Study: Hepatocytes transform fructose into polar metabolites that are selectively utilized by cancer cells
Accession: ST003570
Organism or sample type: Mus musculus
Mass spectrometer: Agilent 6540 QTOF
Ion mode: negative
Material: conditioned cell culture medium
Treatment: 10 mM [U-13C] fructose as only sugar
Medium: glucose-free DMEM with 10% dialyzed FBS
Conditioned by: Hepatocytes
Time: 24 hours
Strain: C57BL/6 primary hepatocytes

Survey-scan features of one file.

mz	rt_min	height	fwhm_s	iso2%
388.977	18.20	7.6e2	13	-
128.039	18.22	9.0e2	34	-
417.844	18.25	7.2e2	21	-
142.017	18.27	1.4e3	67	-
294.183	18.27	1.3e3	69	-
240.997	18.27	8.5e2	39	-
116.984	18.27	7.7e2	7	-
262.957	18.27	7.4e2	5	-
356.177	18.28	7.1e2	23	-
182.995	18.28	6.8e2	8	-
188.983	18.30	1.3e3	39	-
256.239	18.30	8.7e2	20	-
338.976	18.30	7.8e2	7	-
238.981	18.32	1.7e3	23	-
175.068	18.32	9.4e2	24	-
117.956	18.32	6.9e2	22	-
683.282	18.35	7.6e2	7	-
694.963	18.38	8.8e2	37	-
426.845	18.38	8.6e2	6	-
166.963	18.45	6.9e2	5	-
284.273	18.45	6.8e2	23	-
196.942	18.47	1.2e3	12	-
280.989	18.47	9.0e2	20	-
338.968	18.47	8.8e2	12	-
388.973	18.47	7.9e2	34	-
649.812	18.47	7.9e2	89	-
176.846	18.48	7.9e2	51	-
60.996	18.50	9.6e2	10	-
419.841	18.50	7.7e2	6	-
325.188	18.52	7.7e2	42	-
98.966	18.52	6.9e2	12	-
172.964	18.53	2.0e3	65	-
196.870	18.53	1.1e3	111	-
125.904	18.53	9.0e2	12	-
128.036	18.55	9.0e2	54	-
311.172	18.55	7.1e2	16	-
60.011	18.55	7.1e2	23	-
417.845	18.57	7.6e2	23	-
158.995	18.58	9.6e2	40	-
256.240	18.58	9.4e2	34	-
150.999	18.60	1.8e3	113	-
544.971	18.63	1.0e3	121	-
158.991	18.67	8.4e2	4	-
419.847	18.67	7.2e2	7	-
694.965	18.68	9.1e2	59	-
494.974	18.70	1.5e3	142	-
230.990	18.70	1.2e3	81	-
280.986	18.72	8.5e2	16	-
135.949	18.73	6.9e2	6	-
461.901	18.75	1.1e3	52	-
294.182	18.75	1.0e3	11	-
426.844	18.77	1.1e3	43	-
182.993	18.77	8.9e2	22	-
95.982	18.78	1.2e3	46	-
238.980	18.78	1.1e3	21	-
338.910	18.78	1.1e3	81	-
284.273	18.83	8.4e2	10	-
419.843	18.85	8.3e2	20	-
324.887	18.87	7.0e2	28	-
240.997	18.92	9.1e2	11	-
340.988	18.92	7.0e2	19	-
364.888	18.95	7.3e2	15	-
149.003	18.97	7.3e2	18	-
166.057	18.98	2.0e3	126	-
194.872	18.98	1.3e3	38	-
284.268	18.98	8.0e2	10	-
238.926	18.98	7.3e2	13	-
104.002	18.98	7.3e2	18	-
651.812	18.98	6.8e2	55	-
330.905	19.00	1.3e3	9	-
182.991	19.00	8.8e2	18	-
438.971	19.00	7.1e2	36	-
338.970	19.00	6.8e2	21	-
180.996	19.00	6.8e2	11	-
172.967	19.02	1.3e3	8	-
256.239	19.02	8.9e2	8	-
240.997	19.03	8.0e2	8	-
158.994	19.05	8.0e2	21	-
444.977	19.07	1.9e3	160	-
122.972	19.07	1.8e3	14	-
142.019	19.07	1.0e3	6	-
388.973	19.07	7.9e2	20	-
188.980	19.08	1.1e3	14	-
612.806	19.08	7.7e2	10	-
506.837	19.08	6.9e2	7	-
146.972	19.12	8.5e2	11	-
419.847	19.12	7.6e2	20	-
338.978	19.13	7.1e2	8	-
116.959	19.15	1.1e3	10	-
428.841	19.15	9.3e2	61	-
294.184	19.17	1.1e3	42	-
142.016	19.17	9.8e2	49	-
426.844	19.20	1.1e3	26	-
417.846	19.20	1.0e3	27	-
330.907	19.22	1.3e3	66	-
176.844	19.22	9.9e2	14	-
212.837	19.22	7.0e2	6	-
95.984	19.23	9.1e2	9	-
107.936	19.25	1.3e3	77	-
178.844	19.27	1.2e3	133	-
506.835	19.27	1.0e3	12	-
338.971	19.30	8.1e2	14	-
340.907	19.30	8.1e2	7	-
107.936	19.32	1.0e3	39	-
176.848	19.32	8.2e2	15	-
214.836	19.32	7.3e2	59	-
158.994	19.32	7.2e2	17	-
738.759	19.33	7.6e2	11	-
506.841	19.35	1.1e3	5	-
182.990	19.35	1.0e3	13	-
325.189	19.35	8.9e2	31	-
194.872	19.37	1.2e3	45	-
205.843	19.37	8.1e2	7	-
124.000	19.37	7.5e2	13	-
665.793	19.37	7.2e2	6	-
194.991	19.38	2.1e3	156	-
419.841	19.38	7.8e2	18	-
461.899	19.40	1.2e3	107	-
280.991	19.40	8.9e2	11	-
490.974	19.42	1.0e3	22	-
114.938	19.43	1.4e3	87	-
96.978	19.43	1.3e3	59	-
426.846	19.43	1.3e3	33	-
172.968	19.43	9.8e2	7	-
95.981	19.43	8.9e2	36	-
57.057	19.43	7.7e2	7	-
149.005	19.48	9.5e2	17	-
182.993	19.50	1.2e3	8	-
417.845	19.50	7.9e2	7	-
367.888	19.52	9.8e2	21	-
348.874	19.53	1.4e3	83	-
116.959	19.53	9.7e2	7	-
205.836	19.53	7.6e2	27	-
172.963	19.57	1.0e3	18	-
176.845	19.57	7.8e2	30	-
150.998	19.58	1.6e3	9	-
982.002	19.58	1.2e3	116	-
338.910	19.58	8.3e2	4	-
983.679	19.58	8.1e2	13	-
145.075	19.60	1.5e3	11	-
196.872	19.60	7.7e2	10	-
280.986	19.63	1.1e3	36	-
238.929	19.67	7.1e2	19	-
444.979	19.68	1.6e3	26	-
490.969	19.70	9.9e2	26	-
135.948	19.70	7.4e2	13	-
438.969	19.70	7.0e2	17	-
559.819	19.72	7.4e2	22	-
151.000	19.73	1.7e3	49	-
463.896	19.73	7.0e2	26	-
106.006	19.75	1.1e3	80	-
367.888	19.75	1.0e3	9	-
428.842	19.75	8.2e2	11	-
124.003	19.75	8.1e2	6	-
651.817	19.75	7.3e2	11	-
114.937	19.77	1.4e3	8	-
330.908	19.77	1.1e3	13	-
172.964	19.77	8.7e2	11	-
950.687	19.77	7.4e2	29	-
196.870	19.78	1.2e3	22	-
1071.982	19.78	7.2e2	10	-
185.078	19.80	8.6e2	20	-
240.997	19.80	7.1e2	13	-
982.002	19.82	9.5e2	7	-
346.875	19.83	1.8e3	148	-
426.851	19.83	8.8e2	10	-
685.776	19.85	1.7e3	12	-
1089.651	19.85	8.3e2	27	-
124.001	19.87	1.1e3	9	-
1049.979	19.87	7.3e2	13	-
417.842	19.88	8.6e2	12	-
282.985	19.88	7.8e2	17	-
754.090	19.90	8.0e2	20	-
665.783	19.92	1.6e3	39	-
196.941	19.93	2.2e3	57	-
348.875	19.93	1.7e3	20	-
96.976	19.93	1.2e3	6	-
185.975	19.93	7.8e2	22	-
146.979	19.95	1.4e3	37	-
194.871	19.95	1.1e3	46	-
895.367	19.95	8.2e2	23	-
143.036	19.95	7.5e2	19	-
149.006	19.95	7.0e2	25	-
128.037	19.97	8.2e2	57	-
325.187	19.98	7.7e2	16	-
186.975	19.98	7.0e2	12	-
194.993	20.00	1.8e3	9	-
1120.634	20.00	7.0e2	33	-
632.795	20.02	1.3e3	35	-
789.407	20.02	7.9e2	34	-
860.061	20.02	7.8e2	7	-
594.963	20.03	7.3e2	16	-
1109.640	20.05	9.2e2	10	-
897.709	20.07	1.3e3	46	-
330.909	20.07	1.1e3	13	-
116.935	20.07	8.1e2	10	-
182.933	20.07	7.5e2	20	-
1036.988	20.08	6.9e2	5	-
196.941	20.12	2.3e3	43	-
1142.634	20.13	1.1e3	13	-
838.062	20.15	1.2e3	69	-
256.243	20.15	1.1e3	10	-
196.869	20.15	1.0e3	111	-
860.052	20.15	1.0e3	25	-
338.912	20.15	9.7e2	24	-
490.973	20.15	9.1e2	17	-
99.042	20.15	7.0e2	16	-
258.917	20.17	8.4e2	5	-
280.922	20.17	7.1e2	14	-
444.976	20.18	1.3e3	45	-
966.017	20.20	1.0e3	29	-
767.419	20.20	1.0e3	16	-
96.978	20.20	1.0e3	5	-
116.956	20.20	8.8e2	11	-
336.905	20.20	7.2e2	17	-
185.080	20.22	1.5e3	14	-
112.989	20.22	1.0e3	21	-
1085.318	20.22	7.8e2	17	-
250.943	20.22	7.5e2	10	-
632.801	20.23	1.3e3	46	-
80.012	20.23	8.3e2	18	-
143.032	20.23	8.1e2	17	-
419.842	20.23	8.0e2	35	-
107.936	20.25	1.1e3	118	-
256.239	20.25	1.1e3	10	-
428.844	20.25	1.0e3	26	-
230.939	20.28	1.1e3	17	-
348.880	20.30	1.4e3	19	-
966.024	20.32	1.3e3	24	-
95.982	20.32	1.0e3	98	-
1049.995	20.32	1.0e3	45	-
1003.679	20.32	9.9e2	25	-
944.033	20.32	9.5e2	39	-
348.389	20.32	8.5e2	9	-
982.007	20.33	1.0e3	103	-
754.087	20.33	8.4e2	17	-
324.982	20.37	1.3e3	12	-
338.908	20.37	8.3e2	11	-
417.846	20.37	7.5e2	13	-
314.905	20.38	1.2e3	10	-
258.919	20.38	9.6e2	29	-
1107.312	20.38	7.6e2	37	-
1177.944	20.40	6.9e2	32	-
111.001	20.40	6.8e2	9	-
196.943	20.42	1.4e3	10	-
1195.617	20.42	8.4e2	12	-
58.030	20.42	8.3e2	49	-
494.976	20.42	7.5e2	22	-
1001.345	20.43	1.1e3	12	-
256.242	20.45	1.2e3	8	-
480.861	20.45	8.2e2	9	-
544.970	20.45	8.1e2	19	-
1205.598	20.45	6.8e2	26	-
230.987	20.46	1.3e3	24	-
325.188	20.46	7.5e2	11	-
244.989	20.48	2.4e3	69	-
146.982	20.48	1.9e3	38	-
368.388	20.50	1.4e3	10	-
754.098	20.50	9.0e2	13	-
825.059	20.50	6.8e2	9	-
171.965	20.53	1.1e3	6	-
1049.980	20.53	9.6e2	11	-
280.988	20.53	8.6e2	13	-
1195.603	20.53	7.8e2	19	-
131.969	20.53	7.0e2	15	-
1191.271	20.55	7.4e2	12	-
1222.607	20.55	7.0e2	30	-
444.980	20.57	1.1e3	40	-
250.947	20.57	1.1e3	7	-
754.079	20.57	7.4e2	7	-
324.977	20.58	1.3e3	8	-
180.992	20.58	6.9e2	12	-
185.081	20.60	1.7e3	21	-
96.982	20.60	1.4e3	44	-
931.027	20.60	7.1e2	24	-
135.949	20.60	7.1e2	21	-
124.002	20.62	2.2e3	26	-
442.874	20.63	1.3e3	10	-
789.409	20.63	1.2e3	45	-
368.884	20.63	1.1e3	16	-
194.872	20.63	9.6e2	54	-
654.794	20.65	9.4e2	16	-
931.698	20.67	1.2e3	27	-
186.976	20.67	1.2e3	45	-
284.272	20.67	1.1e3	109	-
772.248	20.67	9.3e2	15	-
348.039	20.70	1.1e3	5	-
116.940	20.70	9.2e2	17	-
346.874	20.71	1.1e3	8	-
1015.690	20.71	8.4e2	24	-
508.841	20.73	1.1e3	23	-
258.916	20.73	1.1e3	20	-
166.059	20.73	8.9e2	8	-
732.093	20.73	8.3e2	35	-
428.840	20.73	8.2e2	9	-
825.395	20.73	7.2e2	9	-
134.975	20.73	6.8e2	15	-
931.711	20.75	1.2e3	9	-
430.849	20.75	7.9e2	14	-
124.002	20.78	2.8e3	18	-
739.270	20.78	7.4e2	27	-
269.959	20.78	6.8e2	7	-
166.055	20.80	9.8e2	10	-
686.786	20.80	6.8e2	25	-
356.908	20.81	2.0e3	30	-
348.043	20.81	1.0e3	11	-
330.906	20.81	1.0e3	91	-
338.907	20.81	9.6e2	8	-
1038.674	20.81	9.0e2	17	-
792.252	20.81	8.0e2	14	-
401.371	20.83	2.7e3	13	-
346.873	20.85	1.2e3	21	-
633.291	20.85	1.1e3	5	-
825.051	20.86	1.1e3	15	-
373.866	20.86	7.0e2	4	-
324.979	20.88	1.2e3	37	-
1049.991	20.88	1.0e3	17	-
772.755	20.90	7.9e2	20	-
580.312	20.90	7.8e2	7	-
150.094	20.90	7.4e2	10	-
984.172	20.90	7.3e2	16	-
368.890	20.91	1.4e3	19	-
284.275	20.93	1.3e3	19	-
490.964	20.93	8.5e2	22	-
931.181	20.93	8.3e2	8	-
444.976	20.93	8.3e2	4	-
340.906	20.93	7.2e2	14	-
99.044	20.95	1.0e3	38	-
166.059	20.95	9.1e2	14	-
895.375	20.96	1.3e3	59	-
772.253	20.96	1.3e3	7	-
343.897	20.96	9.3e2	12	-
909.726	20.96	9.0e2	7	-
426.844	20.98	1.4e3	88	-
1015.694	20.98	1.0e3	6	-
1222.091	20.98	7.6e2	38	-
1014.983	21.00	8.1e2	15	-
878.216	21.01	9.3e2	16	-
813.737	21.01	8.8e2	12	-
792.244	21.03	1.3e3	19	-
895.707	21.03	8.2e2	24	-
203.990	21.03	7.0e2	25	-
838.392	21.05	7.2e2	11	-
951.705	21.05	7.0e2	13	-
123.999	21.08	2.8e3	19	-
825.068	21.08	1.5e3	10	-
548.832	21.10	9.8e2	39	-
116.936	21.10	8.8e2	19	-
430.852	21.11	8.3e2	25	-
1226.597	21.13	9.3e2	35	-
971.683	21.13	8.3e2	6	-
1155.951	21.13	7.6e2	12	-
338.910	21.13	7.4e2	10	-
1131.633	21.13	6.8e2	45	-
719.772	21.15	1.5e3	15	-
1195.608	21.15	8.6e2	15	-
348.039	21.16	1.6e3	12	-
230.982	21.16	1.4e3	19	-
273.928	21.16	9.1e2	18	-
368.099	21.16	9.0e2	8	-
580.315	21.18	1.2e3	31	-
143.035	21.20	1.3e3	57	-
633.803	21.20	1.1e3	10	-
1036.970	21.20	1.1e3	10	-
951.191	21.20	8.8e2	19	-
428.842	21.20	8.2e2	40	-
444.979	21.20	8.2e2	19	-
817.398	21.20	7.5e2	22	-
613.306	21.21	1.9e3	9	-
944.028	21.21	1.4e3	55	-
966.017	21.21	1.4e3	56	-
817.413	21.21	9.2e2	21	-
754.421	21.21	8.9e2	6	-
1016.688	21.21	8.1e2	41	-
803.068	21.21	7.7e2	5	-
284.276	21.23	9.6e2	10	-
449.866	21.23	7.6e2	29	-
1072.316	21.23	7.3e2	25	-
1191.279	21.23	7.2e2	25	-
258.920	21.23	6.8e2	9	-
186.978	21.25	1.3e3	12	-
984.170	21.25	1.1e3	14	-
655.293	21.25	8.2e2	6	-
124.974	21.26	1.6e3	64	-
96.986	21.26	1.3e3	24	-
860.399	21.26	9.6e2	14	-
580.823	21.26	7.9e2	9	-
373.869	21.26	7.1e2	8	-
325.183	21.26	7.1e2	6	-
134.976	21.28	1.0e3	46	-
719.102	21.28	7.8e2	12	-
59.001	21.28	7.6e2	19	-
485.856	21.28	7.5e2	31	-
666.786	21.30	1.4e3	47	-
931.026	21.30	1.3e3	7	-
364.879	21.30	1.1e3	16	-
444.970	21.30	1.0e3	7	-
732.436	21.30	8.7e2	7	-
746.758	21.30	8.0e2	23	-
944.361	21.30	8.0e2	31	-
